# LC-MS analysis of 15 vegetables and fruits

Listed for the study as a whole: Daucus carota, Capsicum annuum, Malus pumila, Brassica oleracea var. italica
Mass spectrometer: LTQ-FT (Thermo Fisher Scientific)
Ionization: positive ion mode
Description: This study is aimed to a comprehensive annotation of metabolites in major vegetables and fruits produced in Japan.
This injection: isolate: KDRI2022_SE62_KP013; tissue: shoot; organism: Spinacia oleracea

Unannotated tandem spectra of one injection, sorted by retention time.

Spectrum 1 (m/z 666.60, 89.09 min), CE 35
| m/z | rel. int. |
|---|---|
| 649.31 | 45 |
| 648.43 | 100 |
| 635.45 | 22 |
| 634.67 | 23 |
| 633.75 | 15 |
| 631.23 | 30 |
| 622.96 | 65 |
| 621.14 | 36 |
| 617.37 | 28 |
| 607.52 | 28 |
| 599.40 | 23 |
| 595.32 | 48 |
| 587.41 | 38 |
| 586.36 | 17 |
| 568.63 | 31 |
| 550.27 | 19 |
| 543.08 | 29 |
| 540.01 | 25 |
| 517.57 | 31 |
| 494.15 | 36 |
| 493.13 | 20 |
| 486.59 | 27 |
| 485.72 | 37 |
| 476.82 | 20 |
| 468.16 | 16 |
| 431.47 | 29 |
| 430.28 | 33 |
| 416.28 | 19 |
| 404.86 | 17 |
| 388.47 | 18 |
| 369.41 | 19 |
| 365.33 | 17 |
| 342.35 | 38 |
| 341.54 | 16 |
| 291.20 | 28 |
| 282.06 | 16 |

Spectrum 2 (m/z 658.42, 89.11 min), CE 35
| m/z | rel. int. |
|---|---|
| 640.40 | 19 |
| 626.20 | 5 |
| 623.44 | 9 |
| 622.56 | 7 |
| 608.34 | 6 |
| 605.35 | 26 |
| 571.30 | 4 |
| 527.31 | 4 |
| 517.48 | 4 |
| 479.34 | 9 |
| 461.35 | 100 |
| 443.47 | 12 |
| 307.17 | 9 |
| 233.17 | 4 |
| 229.14 | 6 |

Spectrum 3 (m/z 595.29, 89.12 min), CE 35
| m/z | rel. int. |
|---|---|
| 595.13 | 6 |
| 578.66 | 23 |
| 577.71 | 10 |
| 577.08 | 100 |
| 565.65 | 9 |
| 563.33 | 9 |
| 559.34 | 22 |
| 557.37 | 11 |
| 554.18 | 10 |
| 541.37 | 7 |
| 538.52 | 9 |
| 536.54 | 14 |
| 535.38 | 33 |
| 525.18 | 8 |
| 523.40 | 21 |
| 521.45 | 36 |
| 505.26 | 8 |
| 503.37 | 25 |
| 473.61 | 18 |
| 469.23 | 17 |
| 453.50 | 9 |
| 449.25 | 14 |
| 431.41 | 23 |
| 421.31 | 18 |
| 402.94 | 10 |
| 393.20 | 7 |
| 373.34 | 7 |
| 337.32 | 10 |
| 335.26 | 54 |
| 327.34 | 9 |
| 321.49 | 12 |
| 310.23 | 11 |
| 305.88 | 13 |
| 300.94 | 19 |
| 223.27 | 15 |
| 207.24 | 7 |

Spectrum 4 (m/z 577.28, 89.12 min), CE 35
| m/z | rel. int. |
|---|---|
| 559.15 | 83 |
| 531.21 | 5 |
| 503.18 | 4 |
| 423.19 | 5 |
| 415.16 | 16 |
| 405.46 | 5 |
| 335.20 | 100 |
| 322.52 | 5 |
| 317.20 | 16 |
| 291.33 | 5 |
| 261.12 | 4 |
| 243.22 | 15 |

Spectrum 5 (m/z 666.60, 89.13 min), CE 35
| m/z | rel. int. |
|---|---|
| 649.29 | 94 |
| 648.59 | 100 |
| 647.99 | 23 |
| 635.21 | 12 |
| 633.46 | 19 |
| 630.76 | 16 |
| 620.06 | 27 |
| 613.37 | 33 |
| 607.35 | 23 |
| 605.78 | 15 |
| 595.47 | 12 |
| 592.49 | 13 |
| 580.47 | 26 |
| 574.64 | 21 |
| 573.80 | 18 |
| 568.44 | 46 |
| 567.42 | 19 |
| 555.97 | 32 |
| 554.28 | 24 |
| 546.59 | 32 |
| 534.42 | 12 |
| 527.79 | 24 |
| 494.24 | 40 |
| 490.38 | 20 |
| 453.42 | 17 |
| 443.20 | 12 |
| 425.32 | 12 |
| 418.25 | 13 |
| 404.46 | 17 |
| 385.38 | 12 |
| 352.81 | 12 |
| 341.14 | 15 |
| 339.25 | 35 |
| 329.37 | 13 |
| 313.23 | 18 |
| 284.15 | 19 |

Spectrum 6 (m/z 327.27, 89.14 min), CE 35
| m/z | rel. int. |
|---|---|
| 314.01 | 7 |
| 310.20 | 100 |
| 297.22 | 6 |
| 292.17 | 5 |
| 282.18 | 7 |
| 250.16 | 6 |
| 249.29 | 4 |
| 228.12 | 5 |

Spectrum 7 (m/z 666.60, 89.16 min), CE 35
| m/z | rel. int. |
|---|---|
| 649.78 | 17 |
| 648.95 | 100 |
| 648.02 | 53 |
| 638.52 | 29 |
| 635.45 | 11 |
| 634.36 | 10 |
| 630.74 | 16 |
| 625.36 | 13 |
| 623.86 | 10 |
| 620.41 | 16 |
| 617.44 | 42 |
| 610.32 | 19 |
| 606.03 | 15 |
| 590.45 | 12 |
| 579.08 | 10 |
| 574.61 | 12 |
| 568.47 | 42 |
| 553.44 | 11 |
| 537.50 | 11 |
| 507.44 | 16 |
| 506.76 | 17 |
| 494.41 | 17 |
| 493.07 | 17 |
| 486.55 | 14 |
| 467.30 | 13 |
| 455.46 | 20 |
| 442.95 | 14 |
| 424.40 | 10 |
| 417.82 | 14 |
| 410.24 | 15 |
| 345.19 | 16 |
| 325.96 | 15 |
| 321.28 | 10 |
| 311.29 | 13 |
| 222.07 | 15 |
| 216.10 | 11 |

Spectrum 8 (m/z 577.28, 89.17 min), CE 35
| m/z | rel. int. |
|---|---|
| 563.12 | 4 |
| 559.24 | 95 |
| 558.51 | 26 |
| 541.24 | 6 |
| 423.38 | 8 |
| 415.28 | 6 |
| 351.29 | 5 |
| 343.10 | 4 |
| 335.30 | 100 |
| 317.35 | 27 |
| 299.11 | 9 |
| 261.03 | 11 |
| 243.25 | 13 |

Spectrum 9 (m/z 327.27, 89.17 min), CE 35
| m/z | rel. int. |
|---|---|
| 314.08 | 6 |
| 310.19 | 100 |
| 297.03 | 7 |
| 292.24 | 6 |
| 250.12 | 6 |
| 228.10 | 7 |
| 214.02 | 5 |

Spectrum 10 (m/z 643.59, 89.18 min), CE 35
| m/z | rel. int. |
|---|---|
| 626.19 | 9 |
| 625.33 | 100 |
| 611.17 | 30 |
| 607.91 | 9 |
| 607.20 | 13 |
| 583.06 | 22 |
| 551.45 | 4 |
| 545.50 | 9 |
| 527.35 | 5 |
| 525.42 | 7 |
| 520.16 | 7 |
| 519.23 | 4 |
| 505.70 | 6 |
| 445.55 | 5 |
| 405.42 | 4 |
| 335.31 | 15 |
| 289.37 | 4 |

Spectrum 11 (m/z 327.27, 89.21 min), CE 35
| m/z | rel. int. |
|---|---|
| 314.17 | 9 |
| 310.16 | 100 |
| 297.17 | 5 |
| 292.27 | 5 |
| 250.22 | 6 |
| 228.13 | 8 |
| 214.15 | 5 |

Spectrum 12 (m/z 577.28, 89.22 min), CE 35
| m/z | rel. int. |
|---|---|
| 559.19 | 100 |
| 515.05 | 5 |
| 488.55 | 5 |
| 415.32 | 6 |
| 405.44 | 4 |
| 389.10 | 8 |
| 335.28 | 90 |
| 317.20 | 12 |
| 277.15 | 4 |
| 261.16 | 8 |
| 243.13 | 17 |

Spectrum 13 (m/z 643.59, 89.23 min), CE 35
| m/z | rel. int. |
|---|---|
| 625.88 | 7 |
| 625.22 | 100 |
| 611.42 | 21 |
| 610.76 | 6 |
| 607.34 | 12 |
| 593.18 | 9 |
| 583.32 | 18 |
| 582.55 | 7 |
| 555.20 | 7 |
| 527.38 | 7 |
| 522.32 | 6 |
| 518.73 | 5 |
| 511.33 | 4 |
| 365.23 | 6 |
| 301.29 | 4 |

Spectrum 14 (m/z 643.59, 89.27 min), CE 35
| m/z | rel. int. |
|---|---|
| 626.33 | 5 |
| 625.34 | 100 |
| 611.21 | 30 |
| 608.40 | 6 |
| 607.39 | 7 |
| 599.18 | 4 |
| 583.13 | 12 |
| 571.62 | 10 |
| 545.58 | 4 |
| 544.96 | 4 |
| 532.46 | 5 |
| 281.21 | 5 |

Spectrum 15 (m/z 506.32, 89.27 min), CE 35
| m/z | rel. int. |
|---|---|
| 488.26 | 100 |
| 475.31 | 8 |
| 445.21 | 5 |
| 365.27 | 85 |
| 291.32 | 8 |

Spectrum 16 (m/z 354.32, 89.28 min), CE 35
| m/z | rel. int. |
|---|---|
| 336.16 | 15 |
| 331.06 | 37 |
| 313.17 | 100 |
| 295.20 | 7 |

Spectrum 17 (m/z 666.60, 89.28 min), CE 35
| m/z | rel. int. |
|---|---|
| 650.17 | 10 |
| 649.35 | 100 |
| 635.10 | 13 |
| 633.28 | 12 |
| 632.55 | 7 |
| 625.77 | 10 |
| 621.28 | 27 |
| 611.30 | 10 |
| 609.49 | 17 |
| 593.50 | 8 |
| 588.72 | 17 |
| 584.64 | 11 |
| 569.44 | 22 |
| 537.57 | 12 |
| 536.09 | 7 |
| 505.15 | 11 |
| 500.89 | 10 |
| 495.13 | 7 |
| 481.31 | 8 |
| 479.56 | 13 |
| 465.16 | 10 |
| 464.22 | 12 |
| 463.57 | 23 |
| 457.41 | 7 |
| 449.35 | 7 |
| 381.42 | 8 |
| 379.62 | 8 |
| 345.29 | 29 |
| 336.94 | 10 |
| 329.42 | 15 |
| 323.16 | 14 |
| 264.30 | 12 |
| 257.18 | 11 |
| 244.79 | 8 |
| 238.43 | 7 |
| 200.98 | 7 |

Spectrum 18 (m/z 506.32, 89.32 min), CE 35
| m/z | rel. int. |
|---|---|
| 488.28 | 100 |
| 365.35 | 87 |
| 334.41 | 7 |
| 291.32 | 6 |

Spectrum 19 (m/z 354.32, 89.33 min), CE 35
| m/z | rel. int. |
|---|---|
| 336.20 | 12 |
| 331.09 | 33 |
| 313.13 | 100 |
| 295.06 | 7 |

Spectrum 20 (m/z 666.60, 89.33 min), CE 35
| m/z | rel. int. |
|---|---|
| 650.43 | 19 |
| 649.50 | 100 |
| 643.61 | 13 |
| 631.22 | 8 |
| 623.55 | 17 |
| 621.47 | 7 |
| 597.10 | 12 |
| 596.04 | 8 |
| 594.33 | 9 |
| 593.39 | 19 |
| 590.30 | 7 |
| 573.37 | 11 |
| 569.60 | 8 |
| 551.24 | 9 |
| 542.48 | 18 |
| 537.26 | 11 |
| 536.40 | 8 |
| 421.33 | 8 |
| 415.54 | 9 |
| 409.56 | 8 |
| 405.92 | 11 |
| 402.64 | 9 |
| 399.63 | 7 |
| 385.03 | 16 |
| 375.48 | 12 |
| 371.17 | 9 |
| 369.28 | 7 |
| 345.07 | 44 |
| 341.21 | 10 |
| 335.44 | 8 |
| 333.32 | 10 |
| 330.17 | 23 |
| 307.15 | 12 |
| 287.16 | 11 |
| 285.22 | 10 |
| 201.04 | 12 |

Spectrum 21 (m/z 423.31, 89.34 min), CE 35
| m/z | rel. int. |
|---|---|
| 405.23 | 27 |
| 387.40 | 5 |
| 367.26 | 6 |
| 349.21 | 18 |
| 333.24 | 5 |
| 331.26 | 100 |
| 303.26 | 13 |
| 179.13 | 13 |

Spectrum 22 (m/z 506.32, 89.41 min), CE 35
| m/z | rel. int. |
|---|---|
| 489.25 | 100 |
| 446.41 | 4 |
| 366.26 | 78 |

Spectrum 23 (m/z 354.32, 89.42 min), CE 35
| m/z | rel. int. |
|---|---|
| 336.23 | 10 |
| 331.03 | 40 |
| 313.23 | 100 |
| 295.16 | 8 |

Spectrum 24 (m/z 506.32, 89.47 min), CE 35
| m/z | rel. int. |
|---|---|
| 489.23 | 100 |
| 447.32 | 4 |
| 446.07 | 8 |
| 366.32 | 65 |
| 365.42 | 12 |
| 335.33 | 6 |
| 292.19 | 6 |

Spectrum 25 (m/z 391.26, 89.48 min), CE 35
| m/z | rel. int. |
|---|---|
| 373.36 | 100 |
| 363.30 | 6 |
| 355.15 | 8 |
| 347.15 | 6 |
| 345.30 | 6 |
| 342.13 | 10 |
| 335.29 | 26 |
| 317.22 | 10 |
| 307.18 | 7 |
| 305.30 | 5 |
| 299.25 | 10 |
| 293.18 | 9 |
| 291.18 | 16 |
| 289.10 | 11 |
| 282.14 | 6 |
| 281.09 | 7 |
| 279.21 | 9 |
| 275.22 | 9 |
| 263.10 | 8 |
| 261.18 | 5 |
| 259.05 | 7 |
| 251.21 | 9 |
| 249.29 | 7 |
| 237.13 | 18 |
| 235.15 | 9 |
| 233.07 | 7 |
| 223.01 | 5 |
| 209.16 | 10 |
| 199.10 | 6 |
| 197.14 | 8 |
| 193.08 | 6 |
| 173.02 | 8 |
| 171.02 | 6 |
| 156.96 | 7 |
| 148.88 | 12 |
| 147.01 | 5 |

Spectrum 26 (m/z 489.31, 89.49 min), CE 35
| m/z | rel. int. |
|---|---|
| 471.31 | 68 |
| 453.23 | 17 |
| 443.06 | 6 |
| 415.40 | 8 |
| 405.30 | 4 |
| 397.41 | 23 |
| 391.03 | 6 |
| 379.30 | 12 |
| 355.22 | 34 |
| 341.25 | 5 |
| 313.29 | 100 |
| 257.34 | 6 |
| 249.09 | 5 |
| 239.16 | 17 |
| 233.03 | 9 |
| 214.96 | 25 |
| 197.01 | 8 |
| 186.92 | 7 |
| 169.03 | 15 |

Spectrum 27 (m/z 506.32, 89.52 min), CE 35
| m/z | rel. int. |
|---|---|
| 489.19 | 100 |
| 446.09 | 5 |
| 366.30 | 59 |
| 365.62 | 13 |
| 335.41 | 4 |

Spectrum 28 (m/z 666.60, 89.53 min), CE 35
| m/z | rel. int. |
|---|---|
| 649.57 | 94 |
| 648.20 | 100 |
| 635.42 | 45 |
| 632.95 | 22 |
| 630.99 | 47 |
| 624.51 | 26 |
| 620.12 | 46 |
| 617.11 | 16 |
| 610.00 | 49 |
| 603.28 | 57 |
| 581.52 | 21 |
| 578.11 | 15 |
| 568.24 | 14 |
| 556.14 | 38 |
| 553.19 | 20 |
| 540.91 | 15 |
| 525.31 | 23 |
| 519.37 | 23 |
| 513.18 | 15 |
| 494.35 | 14 |
| 467.57 | 27 |
| 460.01 | 65 |
| 433.24 | 29 |
| 416.04 | 21 |
| 407.48 | 27 |
| 394.28 | 26 |
| 347.50 | 25 |
| 345.54 | 19 |
| 340.34 | 19 |
| 296.20 | 27 |
| 265.14 | 17 |
| 242.78 | 38 |
| 220.71 | 22 |
| 213.18 | 21 |
| 207.15 | 24 |
| 197.13 | 25 |

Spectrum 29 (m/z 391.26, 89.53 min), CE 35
| m/z | rel. int. |
|---|---|
| 373.34 | 100 |
| 363.15 | 12 |
| 355.38 | 11 |
| 347.25 | 10 |
| 345.44 | 9 |
| 342.14 | 13 |
| 335.22 | 27 |
| 333.18 | 5 |
| 317.16 | 12 |
| 307.16 | 14 |
| 293.18 | 13 |
| 291.14 | 9 |
| 289.28 | 7 |
| 281.28 | 6 |
| 279.11 | 11 |
| 277.16 | 6 |
| 275.26 | 9 |
| 273.19 | 7 |
| 263.15 | 7 |
| 253.16 | 5 |
| 251.19 | 9 |
| 247.13 | 6 |
| 237.14 | 10 |
| 235.17 | 12 |
| 225.11 | 6 |
| 223.17 | 8 |
| 218.98 | 6 |
| 209.12 | 6 |
| 197.08 | 11 |
| 185.25 | 7 |
| 171.00 | 7 |
| 168.98 | 7 |
| 159.08 | 6 |
| 156.88 | 6 |
| 148.96 | 14 |
| 144.97 | 9 |

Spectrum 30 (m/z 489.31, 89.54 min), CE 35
| m/z | rel. int. |
|---|---|
| 471.37 | 56 |
| 453.17 | 20 |
| 447.49 | 5 |
| 415.40 | 6 |
| 397.34 | 17 |
| 379.33 | 8 |
| 355.24 | 37 |
| 313.32 | 100 |
| 239.03 | 10 |
| 214.89 | 19 |
| 197.03 | 10 |
| 169.02 | 11 |
| 158.97 | 7 |
| 140.98 | 5 |

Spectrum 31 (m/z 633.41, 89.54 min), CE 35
| m/z | rel. int. |
|---|---|
| 615.32 | 100 |
| 601.24 | 9 |
| 600.27 | 11 |
| 599.38 | 20 |
| 597.38 | 16 |
| 584.19 | 9 |
| 572.33 | 10 |
| 553.37 | 27 |
| 549.40 | 9 |
| 545.61 | 11 |
| 541.29 | 28 |
| 534.75 | 7 |
| 487.24 | 10 |
| 425.05 | 9 |
| 409.39 | 42 |
| 408.31 | 16 |
| 399.55 | 10 |
| 393.39 | 8 |
| 351.26 | 15 |
| 337.43 | 9 |
| 328.74 | 9 |
| 327.31 | 8 |
| 313.16 | 7 |
| 311.54 | 20 |
| 297.23 | 8 |
| 287.23 | 19 |
| 286.08 | 42 |
| 271.19 | 11 |
| 268.65 | 7 |
| 248.95 | 8 |
| 236.93 | 9 |
| 229.13 | 7 |
| 221.12 | 44 |
| 217.37 | 7 |
| 212.91 | 7 |
| 209.12 | 14 |

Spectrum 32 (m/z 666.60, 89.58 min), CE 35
| m/z | rel. int. |
|---|---|
| 649.14 | 71 |
| 648.39 | 100 |
| 638.26 | 11 |
| 635.36 | 13 |
| 634.33 | 26 |
| 631.00 | 14 |
| 630.27 | 15 |
| 620.17 | 21 |
| 617.26 | 34 |
| 610.53 | 12 |
| 608.58 | 25 |
| 606.25 | 24 |
| 603.13 | 17 |
| 593.25 | 15 |
| 589.50 | 13 |
| 585.49 | 27 |
| 578.39 | 14 |
| 550.30 | 24 |
| 531.34 | 19 |
| 520.20 | 11 |
| 519.49 | 12 |
| 513.13 | 11 |
| 460.28 | 11 |
| 444.33 | 22 |
| 435.35 | 16 |
| 414.65 | 14 |
| 409.03 | 16 |
| 375.21 | 14 |
| 367.11 | 14 |
| 345.11 | 27 |
| 295.06 | 34 |
| 291.22 | 17 |
| 281.25 | 11 |
| 265.13 | 13 |
| 227.98 | 19 |
| 223.09 | 13 |

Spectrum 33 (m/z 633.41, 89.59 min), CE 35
| m/z | rel. int. |
|---|---|
| 624.73 | 9 |
| 615.54 | 100 |
| 614.94 | 44 |
| 605.92 | 14 |
| 597.00 | 22 |
| 583.27 | 8 |
| 565.56 | 10 |
| 557.23 | 9 |
| 553.29 | 44 |
| 541.37 | 90 |
| 523.30 | 22 |
| 432.97 | 11 |
| 409.05 | 60 |
| 407.48 | 16 |
| 364.08 | 11 |
| 339.20 | 12 |
| 337.31 | 10 |
| 327.47 | 12 |
| 317.27 | 16 |
| 312.17 | 39 |
| 303.45 | 14 |
| 299.06 | 8 |
| 287.13 | 9 |
| 286.18 | 28 |
| 277.31 | 12 |
| 271.27 | 17 |
| 270.53 | 13 |
| 225.25 | 11 |
| 221.10 | 86 |
| 213.12 | 20 |
| 211.20 | 9 |
| 209.11 | 9 |
| 207.03 | 17 |
| 206.23 | 10 |
| 203.01 | 10 |
| 195.12 | 10 |

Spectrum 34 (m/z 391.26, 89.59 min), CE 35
| m/z | rel. int. |
|---|---|
| 373.20 | 100 |
| 363.27 | 8 |
| 355.32 | 18 |
| 345.33 | 8 |
| 342.14 | 13 |
| 335.25 | 24 |
| 331.23 | 5 |
| 317.31 | 9 |
| 303.13 | 8 |
| 299.23 | 7 |
| 293.20 | 8 |
| 291.13 | 13 |
| 289.16 | 6 |
| 285.11 | 6 |
| 283.32 | 7 |
| 278.93 | 6 |
| 277.17 | 6 |
| 275.36 | 6 |
| 265.21 | 13 |
| 263.16 | 6 |
| 261.05 | 5 |
| 255.10 | 5 |
| 251.16 | 9 |
| 247.14 | 5 |
| 237.10 | 15 |
| 235.17 | 11 |
| 211.10 | 13 |
| 209.10 | 8 |
| 207.00 | 5 |
| 197.05 | 5 |
| 184.98 | 6 |
| 171.10 | 6 |
| 157.04 | 5 |
| 148.92 | 14 |
| 145.01 | 8 |
| 119.11 | 6 |

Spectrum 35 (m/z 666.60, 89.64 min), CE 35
| m/z | rel. int. |
|---|---|
| 656.76 | 41 |
| 648.42 | 61 |
| 640.48 | 71 |
| 635.40 | 34 |
| 634.08 | 59 |
| 611.14 | 46 |
| 610.10 | 100 |
| 607.52 | 54 |
| 606.43 | 34 |
| 603.36 | 38 |
| 598.81 | 32 |
| 582.84 | 34 |
| 581.11 | 39 |
| 579.32 | 55 |
| 577.01 | 62 |
| 571.53 | 58 |
| 542.41 | 40 |
| 521.52 | 44 |
| 499.49 | 60 |
| 469.05 | 70 |
| 467.66 | 34 |
| 450.43 | 39 |
| 444.53 | 41 |
| 437.66 | 40 |
| 421.12 | 44 |
| 413.87 | 49 |
| 412.48 | 32 |
| 407.20 | 34 |
| 390.67 | 47 |
| 375.17 | 38 |
| 374.07 | 28 |
| 345.09 | 92 |
| 329.95 | 28 |
| 323.25 | 48 |
| 300.96 | 28 |
| 234.97 | 50 |

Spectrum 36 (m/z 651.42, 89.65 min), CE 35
| m/z | rel. int. |
|---|---|
| 633.61 | 35 |
| 632.99 | 50 |
| 632.09 | 6 |
| 626.16 | 5 |
| 619.26 | 6 |
| 615.39 | 18 |
| 605.71 | 9 |
| 592.93 | 12 |
| 591.35 | 7 |
| 571.36 | 13 |
| 553.28 | 13 |
| 543.70 | 7 |
| 542.91 | 5 |
| 524.02 | 6 |
| 521.08 | 7 |
| 515.71 | 7 |
| 513.42 | 7 |
| 472.55 | 6 |
| 425.28 | 7 |
| 411.37 | 13 |
| 409.31 | 12 |
| 403.41 | 5 |
| 345.33 | 7 |
| 341.24 | 5 |
| 338.20 | 13 |
| 330.11 | 26 |
| 329.05 | 11 |
| 326.20 | 8 |
| 325.25 | 9 |
| 300.22 | 100 |
| 285.19 | 12 |
| 279.40 | 6 |
| 239.34 | 6 |
| 237.25 | 7 |
| 233.98 | 6 |
| 207.03 | 8 |

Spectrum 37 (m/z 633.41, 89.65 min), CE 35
| m/z | rel. int. |
|---|---|
| 624.96 | 7 |
| 617.38 | 11 |
| 615.50 | 100 |
| 614.88 | 6 |
| 611.94 | 7 |
| 597.83 | 6 |
| 597.22 | 26 |
| 579.40 | 9 |
| 559.33 | 7 |
| 553.47 | 26 |
| 541.24 | 27 |
| 523.37 | 10 |
| 513.28 | 15 |
| 465.01 | 6 |
| 447.43 | 6 |
| 409.31 | 36 |
| 408.16 | 12 |
| 391.25 | 8 |
| 351.36 | 6 |
| 335.30 | 6 |
| 328.06 | 7 |
| 316.97 | 11 |
| 313.20 | 8 |
| 312.16 | 11 |
| 311.24 | 9 |
| 299.16 | 10 |
| 289.22 | 6 |
| 287.13 | 9 |
| 286.28 | 31 |
| 264.33 | 6 |
| 237.15 | 13 |
| 221.10 | 80 |
| 209.10 | 7 |
| 203.11 | 8 |
| 199.00 | 9 |
| 193.85 | 6 |

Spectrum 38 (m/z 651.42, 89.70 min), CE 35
| m/z | rel. int. |
|---|---|
| 636.48 | 10 |
| 633.48 | 100 |
| 632.81 | 23 |
| 627.84 | 6 |
| 621.12 | 8 |
| 615.43 | 26 |
| 612.07 | 8 |
| 595.21 | 8 |
| 591.54 | 10 |
| 577.54 | 17 |
| 571.30 | 7 |
| 553.47 | 7 |
| 493.84 | 9 |
| 449.57 | 10 |
| 445.41 | 8 |
| 423.37 | 13 |
| 421.33 | 8 |
| 414.48 | 10 |
| 411.13 | 8 |
| 410.29 | 7 |
| 383.23 | 17 |
| 380.44 | 7 |
| 371.28 | 10 |
| 355.27 | 12 |
| 351.30 | 8 |
| 339.31 | 6 |
| 330.23 | 9 |
| 329.12 | 19 |
| 327.34 | 8 |
| 323.19 | 14 |
| 317.41 | 9 |
| 300.15 | 95 |
| 269.10 | 8 |
| 252.46 | 9 |
| 196.93 | 9 |
| 192.99 | 9 |

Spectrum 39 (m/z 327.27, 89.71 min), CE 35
| m/z | rel. int. |
|---|---|
| 313.95 | 6 |
| 310.18 | 100 |
| 292.20 | 5 |
| 282.27 | 6 |
| 250.16 | 6 |
| 214.06 | 4 |

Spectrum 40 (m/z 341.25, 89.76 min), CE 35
| m/z | rel. int. |
|---|---|
| 323.24 | 100 |
